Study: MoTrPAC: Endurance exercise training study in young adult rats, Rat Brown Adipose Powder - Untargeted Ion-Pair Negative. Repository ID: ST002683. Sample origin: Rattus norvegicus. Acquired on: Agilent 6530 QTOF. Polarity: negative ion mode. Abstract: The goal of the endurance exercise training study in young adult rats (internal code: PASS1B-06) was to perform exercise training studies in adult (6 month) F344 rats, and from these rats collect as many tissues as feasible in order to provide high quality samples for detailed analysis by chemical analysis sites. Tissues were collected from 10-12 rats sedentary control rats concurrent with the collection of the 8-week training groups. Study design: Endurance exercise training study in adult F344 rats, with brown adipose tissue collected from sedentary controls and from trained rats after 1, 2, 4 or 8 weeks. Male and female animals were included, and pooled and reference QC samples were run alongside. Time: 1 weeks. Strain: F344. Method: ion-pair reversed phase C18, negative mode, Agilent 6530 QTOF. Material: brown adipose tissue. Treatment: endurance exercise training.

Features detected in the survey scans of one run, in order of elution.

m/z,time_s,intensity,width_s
504.308,902,2.8e3,5
758.421,902,2.5e3,4
554.302,902,2.5e3,8
1080.590,902,2.3e3,5
816.482,902,2.0e3,6
858.533,903,6.1e3,6
1091.186,903,5.4e3,7
1176.164,903,4.1e3,6
943.512,903,2.7e3,5
271.228,903,2.6e3,7
349.205,904,4.5e3,4
496.264,904,3.1e3,5
608.352,904,2.8e3,5
447.216,904,2.7e3,4
682.284,905,9.9e3,5
1050.320,905,9.4e3,7
767.260,905,4.8e3,6
251.201,905,3.8e3,5
433.236,905,3.7e3,6
496.233,905,3.5e3,6
671.353,905,2.8e3,5
472.303,905,2.7e3,4
1072.302,905,2.5e3,8
975.499,905,2.3e3,4
1081.250,905,2.1e3,10
1157.279,905,2.1e3,8
421.204,905,2.0e3,13
611.273,906,3.6e3,5
852.238,906,3.2e3,5
568.251,906,2.9e3,4
567.291,906,2.7e3,4
696.252,906,2.0e3,5
585.355,906,2.0e3,7
937.216,906,2.0e3,5
631.336,907,9.2e3,6
628.363,907,3.8e3,7
647.323,907,3.0e3,5
571.399,907,2.3e3,5
1048.365,907,2.2e3,7
765.341,907,2.0e3,5
897.232,908,9.8e3,5
452.278,908,8.0e3,6
636.352,908,3.8e3,6
639.328,908,3.5e3,4
834.532,908,3.5e3,6
367.232,908,3.4e3,15
1052.653,908,3.3e3,5
849.066,908,3.2e3,11
919.512,908,2.5e3,5
569.323,908,2.5e3,10
716.316,908,2.3e3,4
982.209,909,7.0e3,6
573.423,909,6.1e3,5
1067.187,909,6.0e3,5
607.262,909,3.6e3,6
457.401,909,3.0e3,5
486.877,910,8.1e3,14
656.832,910,7.8e3,13
401.899,910,6.8e3,13
741.809,910,6.1e3,13
826.787,910,5.1e3,14
996.742,910,4.6e3,11
911.764,910,4.3e3,13
473.231,910,3.5e3,4
656.367,910,3.3e3,8
593.369,910,3.1e3,5
1081.719,910,3.0e3,11
574.334,910,2.7e3,6
573.312,910,2.1e3,4
1166.696,910,2.0e3,12
571.854,911,8.8e3,13
509.156,911,7.0e3,11
594.133,911,6.3e3,11
231.943,911,5.2e3,12
679.110,911,5.1e3,11
764.088,911,4.0e3,12
316.921,911,3.9e3,15
1019.022,911,2.4e3,10
934.045,911,2.1e3,10
438.269,912,3.4e3,4
801.531,912,3.3e3,4
297.244,912,2.6e3,7
570.327,912,2.3e3,8
502.295,912,2.3e3,7
823.511,912,2.0e3,3
425.257,913,7.7e3,5
886.211,913,7.5e3,5
971.188,913,6.8e3,5
161.093,913,5.3e3,5
1056.166,913,5.2e3,5
719.274,913,2.4e3,5
158.118,913,2.3e3,4
607.336,914,9.6e3,6
461.323,914,7.3e3,6
923.654,914,6.5e3,4
549.319,914,5.6e3,8
543.326,914,5.5e3,6
563.271,914,5.0e3,5
1141.144,914,4.1e3,5
205.082,914,3.7e3,6
540.352,914,3.4e3,4
398.328,914,3.1e3,7
1030.615,914,2.9e3,4
733.225,914,2.8e3,4
670.392,914,2.7e3,5
568.325,914,2.7e3,6
648.249,914,2.6e3,4
1008.631,914,2.3e3,4
414.358,914,2.3e3,4
772.363,914,2.0e3,5
804.252,914,2.0e3,4
464.341,914,2.0e3,6
668.314,915,7.7e3,5
673.368,915,6.3e3,6
585.305,915,5.6e3,7
753.291,915,5.6e3,5
469.283,915,5.0e3,5
481.330,915,4.6e3,5
838.269,915,4.6e3,5
684.410,915,4.4e3,5
923.247,915,4.1e3,4
460.283,915,3.5e3,5
382.255,915,3.5e3,7
713.353,915,2.5e3,5
526.458,915,2.1e3,5
665.340,915,2.1e3,5
1019.651,916,8.0e3,6
622.234,916,6.1e3,6
924.372,916,4.7e3,5
528.474,916,3.9e3,15
513.309,916,3.8e3,5
707.211,916,3.6e3,5
792.189,916,2.9e3,3
1126.611,916,2.6e3,5
1032.589,917,5.7e3,4
1117.565,917,3.2e3,4
983.211,917,3.1e3,18
1041.633,917,3.1e3,7
362.195,917,3.0e3,5
772.549,918,9.6e3,4
806.501,918,4.7e3,7
721.328,918,4.2e3,7
534.282,918,4.2e3,5
820.517,918,3.8e3,9
385.270,918,3.4e3,4
724.302,918,3.1e3,7
718.354,918,2.4e3,7
309.204,919,7.4e3,5
540.333,919,5.1e3,6
1134.656,919,3.1e3,5
530.304,919,2.4e3,8
608.355,920,3.2e3,7
353.217,920,2.6e3,14
594.341,920,2.2e3,7
792.484,920,2.1e3,10
502.373,920,2.0e3,5
351.221,921,9.1e3,5
472.233,921,8.1e3,7
487.340,921,5.8e3,7
1067.649,921,5.6e3,5
569.345,921,4.8e3,7
1152.626,921,4.4e3,5
205.083,921,4.2e3,6
950.387,921,3.1e3,6
568.344,921,3.0e3,7
982.672,921,2.7e3,5
1130.644,921,2.1e3,6
424.343,921,2.1e3,6
496.309,921,2.0e3,12
982.208,922,1.0e4,10
742.272,922,6.8e3,6
1067.186,922,6.1e3,14
1152.163,922,4.3e3,15
827.250,922,3.9e3,8
1026.320,922,3.8e3,10
381.247,922,3.7e3,12
912.227,922,3.0e3,7
413.292,922,2.7e3,4
570.339,922,2.3e3,10
997.204,922,2.2e3,7
973.626,923,9.0e3,5
1058.604,923,4.3e3,6
966.638,923,2.4e3,5
566.369,923,2.1e3,5
560.300,924,7.0e3,4
363.221,924,4.9e3,6
957.596,924,3.1e3,5
1073.136,924,2.9e3,6
1143.580,924,2.2e3,5
683.387,924,2.1e3,5
733.227,925,8.3e3,6
528.310,925,7.7e3,7
818.204,925,7.0e3,6
1078.669,925,6.4e3,6
999.641,925,6.1e3,5
1052.336,925,4.7e3,9
665.341,925,4.4e3,6
903.181,925,4.2e3,6
988.160,925,3.6e3,7
662.367,925,3.4e3,7
1084.621,925,2.9e3,4
923.247,926,7.8e3,7
1008.225,926,6.8e3,6
435.252,926,4.5e3,5
1104.682,926,3.3e3,5
1163.646,926,3.0e3,7
715.370,926,2.8e3,5
498.247,926,2.7e3,7
774.566,926,2.6e3,4
633.352,926,2.5e3,6
729.385,927,9.3e3,5
335.221,927,6.9e3,6
338.195,927,6.3e3,6
1093.203,927,4.5e3,7
1178.179,927,3.3e3,7
395.247,928,9.3e3,5
826.788,928,5.8e3,6
457.400,928,2.9e3,6
848.582,928,2.8e3,4
543.449,928,2.2e3,4
390.312,928,2.0e3,38
496.306,928,2.0e3,40
409.236,929,8.9e3,6
494.213,929,2.2e3,5
439.274,931,8.0e3,4
1194.163,931,7.3e3,8
1094.652,931,5.3e3,5
766.302,931,4.4e3,5
1120.668,931,2.7e3,4
1179.630,931,2.4e3,6
1109.186,932,8.5e3,8
241.217,932,7.5e3,6
763.325,932,3.5e3,5
640.348,932,3.5e3,6
576.357,932,3.0e3,5
1058.596,932,2.9e3,5
521.261,933,8.8e3,7
483.301,933,3.8e3,6
743.445,933,3.6e3,7
518.288,933,2.6e3,4
526.458,933,2.0e3,10
424.391,933,2.0e3,4
538.350,934,7.8e3,6
606.239,934,6.8e3,6
691.216,934,4.0e3,6
925.538,934,3.3e3,4
527.328,934,2.8e3,6
776.194,934,2.5e3,6
861.171,934,2.5e3,7
470.214,935,4.9e3,6
467.239,935,3.7e3,5
485.144,935,3.5e3,6
487.139,935,2.5e3,5
708.394,935,2.4e3,7
782.570,935,2.4e3,4
798.565,935,2.3e3,6
623.416,936,9.9e3,6
737.485,936,4.4e3,5
711.282,936,2.8e3,5
796.258,936,2.7e3,5
626.307,936,2.3e3,7
482.167,936,2.0e3,4
609.277,937,9.7e3,5
631.258,937,4.6e3,6
716.238,937,4.5e3,5
466.295,937,4.5e3,7
594.342,937,3.8e3,5
609.352,937,3.4e3,7
801.216,937,3.4e3,5
520.312,937,2.9e3,6
546.285,937,2.3e3,6
358.296,937,2.3e3,4
1056.149,937,2.3e3,6
886.193,937,2.1e3,6
457.318,937,2.0e3,8
505.375,938,6.7e3,5
911.247,938,3.7e3,7
475.246,938,3.2e3,5
650.370,938,2.4e3,12
547.277,939,6.7e3,6
632.256,939,5.7e3,6
656.314,939,5.5e3,5
826.271,939,5.4e3,7
717.235,939,5.0e3,6
802.213,939,3.7e3,7
887.188,939,3.7e3,7
741.291,939,3.6e3,6
1057.146,939,2.6e3,7
1081.203,939,2.2e3,6
596.280,939,2.1e3,4
443.240,940,7.6e3,6
663.459,940,4.4e3,5
609.528,940,4.0e3,6
972.167,940,3.6e3,6
666.431,940,3.6e3,4
458.170,940,2.5e3,5
774.565,940,2.4e3,5
996.225,940,2.1e3,8
384.236,940,2.0e3,6
299.259,941,9.2e3,5
461.144,941,6.7e3,7
449.188,941,5.6e3,6
680.297,941,3.5e3,5
567.341,941,2.9e3,8
528.217,941,2.5e3,6
531.191,941,2.3e3,4
765.274,941,2.0e3,5
911.764,943,1.0e4,22
1081.720,943,9.0e3,20
1166.697,943,6.4e3,21
868.064,943,3.0e3,19
1122.996,943,2.3e3,22
651.078,944,2.4e3,25
481.124,944,2.4e3,26
387.285,944,2.2e3,6
416.284,944,2.2e3,4
414.226,945,9.2e3,4
543.341,945,8.7e3,6
411.252,945,6.5e3,5
565.288,945,3.2e3,6
384.312,945,2.9e3,8
735.242,945,2.2e3,4
665.094,945,2.2e3,22
736.057,945,2.1e3,23
706.312,945,2.0e3,6
621.334,946,9.7e3,6
540.366,946,4.0e3,7
390.311,946,2.9e3,8
495.300,946,2.0e3,98
1095.217,947,9.1e3,8
1180.194,947,7.3e3,8
667.355,947,4.6e3,5
1108.715,947,4.0e3,5
664.383,947,3.9e3,8
1193.691,947,2.7e3,4
267.232,948,1.0e4,6
974.384,949,3.1e3,6
415.308,949,3.0e3,6
231.943,950,6.1e3,26
548.344,950,2.1e3,4
1059.362,950,2.1e3,6
996.742,951,9.6e3,22
596.356,951,4.2e3,9
390.309,951,3.5e3,7
610.373,952,6.5e3,7
316.921,952,5.9e3,24
602.348,952,3.6e3,6
569.358,952,3.5e3,8
701.399,952,3.2e3,5
1038.019,952,2.9e3,23
695.351,952,2.6e3,6
953.041,952,2.4e3,23
715.416,953,8.8e3,6
250.145,953,4.7e3,5
800.392,953,2.6e3,6
580.117,953,2.2e3,23
712.440,954,3.0e3,6
450.299,954,2.6e3,8
433.332,954,2.4e3,5
829.265,955,8.9e3,6
914.243,955,6.7e3,5
1054.350,955,5.2e3,7
494.299,955,5.1e3,100
1084.200,955,4.6e3,4
390.226,955,4.3e3,5
999.219,955,4.3e3,5
1169.174,955,3.2e3,4
387.251,955,3.2e3,5
566.102,955,2.5e3,25
744.288,956,9.6e3,5
486.380,956,7.0e3,7
489.355,956,4.6e3,7
205.083,956,2.5e3,6
161.093,956,2.0e3,8
820.220,957,1.0e4,4
905.198,957,8.7e3,4
990.175,957,7.6e3,5
961.627,957,5.3e3,4
1075.155,957,5.2e3,5
970.671,957,4.5e3,4
562.355,957,4.3e3,6
1160.132,957,3.9e3,5
571.354,957,3.8e3,6
1075.712,958,5.5e3,6
1173.628,958,5.0e3,5
543.306,958,4.2e3,6
1182.673,958,2.3e3,4
1097.695,958,2.2e3,5
1088.650,959,9.1e3,6
835.548,959,5.0e3,7
437.267,959,4.5e3,10
500.263,959,4.0e3,7
568.363,960,7.1e3,6
143.991,960,5.0e3,13
834.531,960,4.8e3,8
1190.718,960,4.6e3,5
752.331,960,4.3e3,11
749.358,960,4.3e3,9
848.546,960,3.5e3,11
558.330,960,3.4e3,10
